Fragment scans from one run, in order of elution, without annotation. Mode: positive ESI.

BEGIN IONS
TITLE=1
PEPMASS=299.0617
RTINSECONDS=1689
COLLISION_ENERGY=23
50.950 57
67.894 64
135.044 81
245.270 66
297.050 59
299.062 100
END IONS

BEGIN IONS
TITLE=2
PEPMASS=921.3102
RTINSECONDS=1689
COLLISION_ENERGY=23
116.849 49
122.987 54
202.089 100
215.901 56
261.104 46
325.114 54
348.854 52
392.027 55
433.167 50
703.208 57
728.461 71
END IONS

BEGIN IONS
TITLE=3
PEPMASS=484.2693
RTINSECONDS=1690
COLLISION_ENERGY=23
201.807 45
203.929 50
220.843 40
248.734 48
282.028 45
315.716 48
484.274 100
END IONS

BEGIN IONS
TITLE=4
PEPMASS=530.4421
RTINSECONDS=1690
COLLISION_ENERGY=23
61.038 77
62.916 81
121.907 84
134.064 78
138.876 88
165.823 75
252.014 92
266.867 87
452.127 100
457.127 86
514.686 80
END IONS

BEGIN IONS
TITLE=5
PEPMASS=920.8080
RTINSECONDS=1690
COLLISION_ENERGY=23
202.089 100
262.866 59
432.054 58
452.040 56
582.181 64
627.770 58
END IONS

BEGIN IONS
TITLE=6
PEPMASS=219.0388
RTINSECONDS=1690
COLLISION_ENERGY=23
55.985 14
93.862 13
143.159 15
219.038 100
END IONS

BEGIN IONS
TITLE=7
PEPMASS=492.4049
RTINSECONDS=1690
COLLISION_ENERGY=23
95.043 80
171.832 100
192.036 92
192.049 81
446.116 76
END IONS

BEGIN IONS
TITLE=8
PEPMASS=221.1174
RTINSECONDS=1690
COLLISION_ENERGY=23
54.932 9
75.982 9
90.977 34
124.134 9
221.117 100
END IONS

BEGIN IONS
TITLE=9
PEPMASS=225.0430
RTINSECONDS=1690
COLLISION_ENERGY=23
129.895 27
225.043 100
END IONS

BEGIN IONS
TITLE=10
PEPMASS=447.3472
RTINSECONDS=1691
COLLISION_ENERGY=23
89.982 62
171.959 63
182.787 67
246.982 66
286.118 79
429.146 100
END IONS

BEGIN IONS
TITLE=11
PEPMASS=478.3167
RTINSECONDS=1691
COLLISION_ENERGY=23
69.010 75
279.988 100
364.240 86
417.216 80
END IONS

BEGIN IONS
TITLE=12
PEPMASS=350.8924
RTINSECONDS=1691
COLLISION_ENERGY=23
57.972 63
79.317 59
90.977 83
97.351 62
282.905 100
END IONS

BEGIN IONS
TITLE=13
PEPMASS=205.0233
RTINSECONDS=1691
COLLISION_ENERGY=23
49.560 12
56.389 12
65.242 12
65.692 12
69.778 14
75.197 12
86.503 16
93.840 13
147.288 13
205.023 100
END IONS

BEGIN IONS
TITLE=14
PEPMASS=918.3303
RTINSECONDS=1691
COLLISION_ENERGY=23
288.759 86
290.110 90
331.002 100
350.160 87
523.181 95
END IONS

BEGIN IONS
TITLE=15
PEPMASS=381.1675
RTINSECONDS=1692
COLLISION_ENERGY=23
85.924 5
151.911 5
275.295 5
302.263 5
317.374 7
322.158 5
381.167 100
END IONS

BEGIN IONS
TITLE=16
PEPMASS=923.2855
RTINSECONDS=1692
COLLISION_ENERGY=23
151.021 10
196.860 10
202.089 21
273.818 13
373.928 12
923.285 100
END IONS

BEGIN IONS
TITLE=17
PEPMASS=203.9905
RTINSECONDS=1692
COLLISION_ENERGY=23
146.924 13
169.952 12
202.066 24
203.990 100
END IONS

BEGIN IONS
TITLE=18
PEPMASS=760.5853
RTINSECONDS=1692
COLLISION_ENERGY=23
149.045 36
184.073 31
281.052 41
299.062 100
300.064 50
301.060 44
355.071 29
357.070 42
417.036 40
429.089 33
430.090 31
431.087 64
504.108 34
505.107 58
END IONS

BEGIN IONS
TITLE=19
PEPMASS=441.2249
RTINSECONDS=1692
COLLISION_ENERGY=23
83.058 4
112.078 4
306.897 4
441.225 100
END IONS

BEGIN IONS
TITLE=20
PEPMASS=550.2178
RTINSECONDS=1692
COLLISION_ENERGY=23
59.141 93
62.218 83
63.811 72
72.300 92
97.576 90
98.665 88
106.656 85
136.747 100
138.035 94
256.697 94
285.549 83
END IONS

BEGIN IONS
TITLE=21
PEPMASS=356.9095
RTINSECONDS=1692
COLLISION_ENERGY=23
87.879 100
125.019 94
179.992 89
214.907 95
233.122 95
END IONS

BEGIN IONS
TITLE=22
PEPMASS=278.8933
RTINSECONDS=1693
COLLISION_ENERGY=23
54.400 100
57.868 91
63.063 91
107.404 98
128.753 88
196.400 91
END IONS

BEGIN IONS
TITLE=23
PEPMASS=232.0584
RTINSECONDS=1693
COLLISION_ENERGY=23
63.055 13
91.067 14
136.065 12
138.016 16
232.058 100
END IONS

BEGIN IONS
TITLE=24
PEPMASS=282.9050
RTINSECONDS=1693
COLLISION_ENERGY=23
85.994 100
126.875 83
134.154 91
190.829 91
END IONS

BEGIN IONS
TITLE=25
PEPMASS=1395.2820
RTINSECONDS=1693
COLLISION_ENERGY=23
153.468 81
184.446 84
185.510 87
191.334 100
END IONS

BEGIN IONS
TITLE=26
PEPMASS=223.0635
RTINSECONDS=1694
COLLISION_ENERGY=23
65.922 11
80.959 10
83.882 10
159.910 9
169.839 12
223.064 100
END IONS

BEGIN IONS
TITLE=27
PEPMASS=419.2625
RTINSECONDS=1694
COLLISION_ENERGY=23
97.948 100
115.007 99
155.148 87
162.024 90
188.211 87
336.716 91
366.299 85
END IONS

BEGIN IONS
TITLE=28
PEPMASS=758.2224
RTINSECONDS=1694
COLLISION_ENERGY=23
149.045 8
167.056 10
221.084 10
239.096 19
281.050 28
295.104 13
299.062 100
299.082 8
341.018 9
355.070 42
359.028 40
415.036 41
429.089 66
503.107 59
END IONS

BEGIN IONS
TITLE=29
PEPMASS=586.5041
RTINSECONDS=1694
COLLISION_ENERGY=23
86.003 81
127.035 81
197.814 93
242.863 96
248.297 85
260.177 79
375.390 100
477.334 92
END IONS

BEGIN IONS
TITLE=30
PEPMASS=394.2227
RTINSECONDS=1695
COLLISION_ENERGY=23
69.096 95
90.101 82
213.908 89
313.948 100
END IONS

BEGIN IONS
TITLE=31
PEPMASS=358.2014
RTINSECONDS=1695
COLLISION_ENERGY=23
55.031 89
58.960 81
81.112 100
82.112 85
83.006 96
165.971 82
318.765 87
323.056 83
346.805 85
END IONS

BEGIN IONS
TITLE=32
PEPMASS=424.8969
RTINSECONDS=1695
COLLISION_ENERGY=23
88.876 80
179.184 74
194.031 100
328.778 76
END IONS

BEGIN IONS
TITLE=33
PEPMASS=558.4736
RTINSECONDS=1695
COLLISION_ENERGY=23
77.085 98
102.883 96
264.183 100
552.828 96
END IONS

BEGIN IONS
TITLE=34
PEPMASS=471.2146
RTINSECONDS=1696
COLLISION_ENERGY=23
67.086 32
127.966 28
147.147 31
202.089 57
471.214 100
END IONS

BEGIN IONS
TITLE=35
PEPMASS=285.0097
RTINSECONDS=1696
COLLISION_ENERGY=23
57.916 96
66.018 91
72.879 100
102.939 95
109.107 79
164.998 83
173.082 98
END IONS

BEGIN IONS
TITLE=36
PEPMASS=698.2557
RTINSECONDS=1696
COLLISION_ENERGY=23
149.909 39
150.133 49
239.095 100
295.103 75
369.121 68
376.384 36
END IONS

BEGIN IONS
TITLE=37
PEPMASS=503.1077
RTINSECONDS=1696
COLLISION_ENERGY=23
61.948 28
68.912 28
149.045 29
167.055 32
281.050 41
299.061 95
359.028 61
415.037 100
460.092 27
END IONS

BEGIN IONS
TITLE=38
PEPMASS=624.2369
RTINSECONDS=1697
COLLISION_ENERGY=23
100.047 76
130.080 83
155.174 92
182.022 75
182.800 72
221.084 100
239.094 82
253.177 82
278.236 72
295.104 93
374.794 76
611.637 76
END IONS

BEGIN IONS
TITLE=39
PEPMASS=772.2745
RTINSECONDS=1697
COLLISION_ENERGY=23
121.017 46
147.145 49
195.801 49
202.066 100
274.800 49
315.023 49
420.453 51
540.077 61
565.776 49
609.086 54
716.771 58
END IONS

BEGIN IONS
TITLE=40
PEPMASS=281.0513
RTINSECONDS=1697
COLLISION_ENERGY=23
55.052 63
93.130 70
94.986 78
138.976 74
224.247 80
231.878 85
269.723 74
281.052 100
END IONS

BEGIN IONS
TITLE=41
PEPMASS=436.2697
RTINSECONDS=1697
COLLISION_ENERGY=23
52.979 85
66.095 99
252.925 80
253.256 100
END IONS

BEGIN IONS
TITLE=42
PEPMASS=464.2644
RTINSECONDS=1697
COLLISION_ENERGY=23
60.969 88
127.020 96
129.121 100
384.800 99
END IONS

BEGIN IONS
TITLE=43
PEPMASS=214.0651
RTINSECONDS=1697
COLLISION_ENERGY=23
55.040 38
88.111 52
92.958 52
160.988 42
165.886 43
168.208 43
214.064 100
END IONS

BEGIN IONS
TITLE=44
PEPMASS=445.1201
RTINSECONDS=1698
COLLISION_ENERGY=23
67.036 23
78.075 19
91.012 21
92.870 20
97.976 20
128.011 22
146.970 20
175.919 22
183.891 23
186.092 22
203.086 100
332.163 23
359.030 36
405.736 23
END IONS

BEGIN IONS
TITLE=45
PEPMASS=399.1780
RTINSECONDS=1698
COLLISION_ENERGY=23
54.891 2
118.143 2
174.934 2
211.826 2
399.178 100
END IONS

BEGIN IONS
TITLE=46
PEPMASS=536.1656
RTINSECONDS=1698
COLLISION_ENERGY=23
62.089 19
93.030 18
223.798 21
281.052 22
299.061 100
329.085 21
415.035 40
446.715 19
503.106 28
515.929 18
END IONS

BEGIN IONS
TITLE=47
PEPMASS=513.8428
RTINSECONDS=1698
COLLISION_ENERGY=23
79.969 87
92.058 94
107.944 100
139.060 87
151.942 90
193.090 92
375.930 94
END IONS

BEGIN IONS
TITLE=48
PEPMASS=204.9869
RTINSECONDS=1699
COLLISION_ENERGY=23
88.978 12
102.952 11
204.987 100
END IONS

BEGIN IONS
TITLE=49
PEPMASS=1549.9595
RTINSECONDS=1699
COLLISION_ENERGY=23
175.457 18
190.825 19
203.085 100
302.212 16
433.877 16
463.075 16
464.340 16
615.469 16
904.426 19
985.057 16
1388.509 18
END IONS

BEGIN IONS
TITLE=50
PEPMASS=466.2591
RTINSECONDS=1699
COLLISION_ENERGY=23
60.909 51
95.069 45
159.840 55
202.066 100
398.692 57
END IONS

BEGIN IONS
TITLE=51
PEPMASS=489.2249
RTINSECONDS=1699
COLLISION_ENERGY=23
87.001 11
141.869 11
159.884 10
299.989 10
350.023 9
489.224 100
END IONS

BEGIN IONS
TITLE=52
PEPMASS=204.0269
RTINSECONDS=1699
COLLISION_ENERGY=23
48.452 12
54.754 12
56.572 14
58.158 12
59.786 12
86.277 13
131.213 13
175.520 13
191.347 14
204.027 100
END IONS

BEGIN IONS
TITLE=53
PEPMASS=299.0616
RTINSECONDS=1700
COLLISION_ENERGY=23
53.209 85
57.894 98
65.872 93
85.159 100
91.276 82
106.730 100
200.458 99
262.516 85
299.062 94
END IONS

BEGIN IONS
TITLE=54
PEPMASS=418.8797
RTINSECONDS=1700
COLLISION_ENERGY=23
59.513 91
70.268 86
72.385 100
75.429 89
80.149 84
80.267 95
121.325 84
121.354 93
124.290 91
127.285 90
163.771 97
194.917 90
229.306 93
399.558 89
END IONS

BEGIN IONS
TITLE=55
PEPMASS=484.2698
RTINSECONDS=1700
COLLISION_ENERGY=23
54.083 53
54.923 49
56.955 54
74.000 60
84.095 51
124.882 58
157.987 57
203.875 58
235.254 52
384.669 48
385.702 53
406.333 49
484.273 100
END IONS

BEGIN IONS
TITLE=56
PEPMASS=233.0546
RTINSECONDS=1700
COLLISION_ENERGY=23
50.969 13
56.038 14
80.886 12
88.978 15
111.849 12
125.905 11
127.948 13
153.081 14
202.066 26
233.054 100
END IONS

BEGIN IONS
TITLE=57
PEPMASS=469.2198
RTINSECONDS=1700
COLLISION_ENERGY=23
54.924 34
120.971 26
140.004 29
162.827 32
265.065 30
293.825 32
469.221 100
END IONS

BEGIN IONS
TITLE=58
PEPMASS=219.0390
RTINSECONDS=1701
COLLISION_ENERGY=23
87.068 18
116.143 18
128.145 19
219.038 100
END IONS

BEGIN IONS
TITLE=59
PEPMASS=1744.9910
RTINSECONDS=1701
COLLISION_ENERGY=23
156.479 97
182.512 100
185.824 87
241.097 98
286.704 96
421.030 99
523.578 100
840.790 99
1028.105 96
END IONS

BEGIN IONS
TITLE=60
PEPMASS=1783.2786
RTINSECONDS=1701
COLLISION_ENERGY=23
320.991 73
560.179 72
1039.014 73
1246.026 87
1430.818 78
1702.304 100
END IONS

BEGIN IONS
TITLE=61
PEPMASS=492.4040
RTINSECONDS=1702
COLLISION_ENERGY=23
63.656 46
67.441 48
69.979 45
119.543 51
202.089 100
449.947 48
END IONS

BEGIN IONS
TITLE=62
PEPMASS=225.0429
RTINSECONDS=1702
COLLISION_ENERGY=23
159.035 45
222.748 47
225.043 100
END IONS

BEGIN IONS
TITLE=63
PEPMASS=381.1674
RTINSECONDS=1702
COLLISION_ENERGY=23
66.888 6
88.978 9
99.009 6
126.833 8
242.849 7
309.676 7
381.167 100
END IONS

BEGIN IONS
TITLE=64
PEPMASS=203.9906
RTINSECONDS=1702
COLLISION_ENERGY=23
162.098 17
184.143 20
203.991 100
END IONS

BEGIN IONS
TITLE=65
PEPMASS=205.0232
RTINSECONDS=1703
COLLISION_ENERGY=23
57.960 10
88.978 10
165.048 8
202.089 15
205.023 100
END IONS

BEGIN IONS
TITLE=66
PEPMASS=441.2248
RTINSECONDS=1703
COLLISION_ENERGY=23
94.120 5
202.009 5
202.066 9
430.743 5
441.225 100
END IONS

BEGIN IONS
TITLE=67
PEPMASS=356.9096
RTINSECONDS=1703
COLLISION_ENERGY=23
121.979 43
161.969 46
164.883 44
202.089 100
322.223 52
END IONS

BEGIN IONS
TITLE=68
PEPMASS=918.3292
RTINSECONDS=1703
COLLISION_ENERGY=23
155.456 91
168.354 100
232.649 91
444.082 100
808.911 97
846.703 88
END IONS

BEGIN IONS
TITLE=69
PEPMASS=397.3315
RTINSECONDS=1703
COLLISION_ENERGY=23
51.063 34
55.122 38
70.799 37
156.465 37
202.089 71
397.331 100
END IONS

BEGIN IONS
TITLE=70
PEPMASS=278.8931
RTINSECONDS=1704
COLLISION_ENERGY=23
85.974 57
109.022 57
116.097 58
202.089 100
249.169 52
END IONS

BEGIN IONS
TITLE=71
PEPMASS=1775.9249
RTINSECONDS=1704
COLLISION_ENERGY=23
177.923 80
224.923 77
276.879 98
324.461 82
683.043 86
1420.699 100
END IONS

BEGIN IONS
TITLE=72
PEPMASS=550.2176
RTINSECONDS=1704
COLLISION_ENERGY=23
58.942 49
80.014 57
110.994 49
135.117 52
172.048 50
196.885 54
202.089 100
255.159 57
END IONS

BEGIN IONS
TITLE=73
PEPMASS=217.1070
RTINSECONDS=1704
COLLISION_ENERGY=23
57.081 25
155.070 22
217.107 100
END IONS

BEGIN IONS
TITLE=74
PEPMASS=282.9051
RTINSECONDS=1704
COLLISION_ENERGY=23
91.955 87
108.066 85
183.875 100
192.037 88
END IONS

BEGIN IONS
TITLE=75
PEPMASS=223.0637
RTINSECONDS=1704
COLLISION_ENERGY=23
51.012 20
57.026 21
72.023 20
202.089 36
223.064 100
END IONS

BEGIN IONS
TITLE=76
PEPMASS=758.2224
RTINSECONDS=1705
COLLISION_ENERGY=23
149.045 7
167.056 12
202.089 7
221.085 13
239.095 24
281.051 31
299.062 100
299.082 6
341.018 11
355.070 38
359.028 33
415.038 37
429.088 67
503.107 47
END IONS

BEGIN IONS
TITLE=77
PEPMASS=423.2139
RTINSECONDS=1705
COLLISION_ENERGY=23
52.023 12
105.076 11
116.118 12
173.050 11
208.164 12
423.214 100
END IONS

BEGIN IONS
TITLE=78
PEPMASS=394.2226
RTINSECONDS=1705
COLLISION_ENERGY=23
104.080 91
155.872 99
213.754 100
351.099 99
END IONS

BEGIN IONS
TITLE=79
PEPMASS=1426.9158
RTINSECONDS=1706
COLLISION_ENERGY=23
284.685 85
346.363 98
534.023 97
673.550 100
END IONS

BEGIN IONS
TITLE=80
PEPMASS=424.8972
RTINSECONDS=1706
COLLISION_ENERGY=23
299.951 93
321.992 100
376.696 92
END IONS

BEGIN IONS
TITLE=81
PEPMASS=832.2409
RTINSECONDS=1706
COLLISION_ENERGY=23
131.915 9
202.089 15
221.085 9
239.094 12
281.052 11
299.063 32
355.070 100
415.038 15
429.088 14
END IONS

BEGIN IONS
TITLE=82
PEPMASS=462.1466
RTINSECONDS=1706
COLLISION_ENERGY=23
51.120 99
58.534 82
64.453 86
67.483 81
69.299 87
87.175 78
111.341 93
114.808 93
178.317 84
230.503 100
277.017 85
282.658 91
337.111 85
END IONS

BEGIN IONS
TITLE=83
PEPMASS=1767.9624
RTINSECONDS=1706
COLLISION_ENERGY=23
202.089 100
297.659 58
367.220 64
376.889 58
386.276 60
413.991 56
743.021 52
773.020 63
END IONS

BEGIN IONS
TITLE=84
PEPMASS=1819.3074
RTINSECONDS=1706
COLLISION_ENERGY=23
170.793 51
202.089 100
213.959 50
232.763 54
237.764 61
295.038 46
396.404 60
582.079 54
1005.506 55
1727.129 59
END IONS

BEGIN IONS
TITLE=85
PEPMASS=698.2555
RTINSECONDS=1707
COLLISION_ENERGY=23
80.948 52
99.056 35
179.990 36
219.931 38
221.084 38
239.096 53
295.102 83
369.121 100
484.368 35
END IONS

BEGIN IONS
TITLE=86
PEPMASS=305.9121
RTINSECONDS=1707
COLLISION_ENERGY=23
82.117 100
121.945 84
191.104 85
301.999 86
END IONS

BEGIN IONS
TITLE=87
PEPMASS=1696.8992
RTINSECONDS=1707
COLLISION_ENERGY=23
159.368 94
473.972 100
481.710 85
900.403 100
971.972 93
END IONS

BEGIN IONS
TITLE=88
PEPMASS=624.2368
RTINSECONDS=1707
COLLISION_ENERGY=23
194.985 83
321.032 90
362.068 96
544.672 100
END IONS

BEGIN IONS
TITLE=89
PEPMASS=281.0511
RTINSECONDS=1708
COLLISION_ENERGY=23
133.956 52
144.172 52
168.194 49
228.227 48
281.053 100
END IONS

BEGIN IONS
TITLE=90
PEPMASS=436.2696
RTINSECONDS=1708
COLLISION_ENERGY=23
94.081 87
95.094 89
102.895 91
252.941 89
329.696 92
340.913 99
386.887 100
END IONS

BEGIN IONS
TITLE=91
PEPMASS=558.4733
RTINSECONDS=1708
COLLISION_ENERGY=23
102.131 87
106.045 80
134.847 79
139.116 81
143.165 96
301.314 98
302.371 97
356.068 82
512.138 100
542.956 96
END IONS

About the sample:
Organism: Homo sapiens
MS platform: Thermo Orbitrap Exploris 240
Preparation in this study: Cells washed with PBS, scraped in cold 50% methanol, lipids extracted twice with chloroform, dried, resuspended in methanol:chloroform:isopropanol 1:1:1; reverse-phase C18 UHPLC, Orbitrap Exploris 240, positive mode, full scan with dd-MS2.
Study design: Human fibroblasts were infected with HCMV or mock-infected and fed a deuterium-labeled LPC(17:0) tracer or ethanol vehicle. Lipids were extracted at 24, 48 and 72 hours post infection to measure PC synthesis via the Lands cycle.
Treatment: mock infection
Material: cultured fibroblast cells
Time: 24 hours post infection
Strain: HFF-hTERT fibroblasts
Title: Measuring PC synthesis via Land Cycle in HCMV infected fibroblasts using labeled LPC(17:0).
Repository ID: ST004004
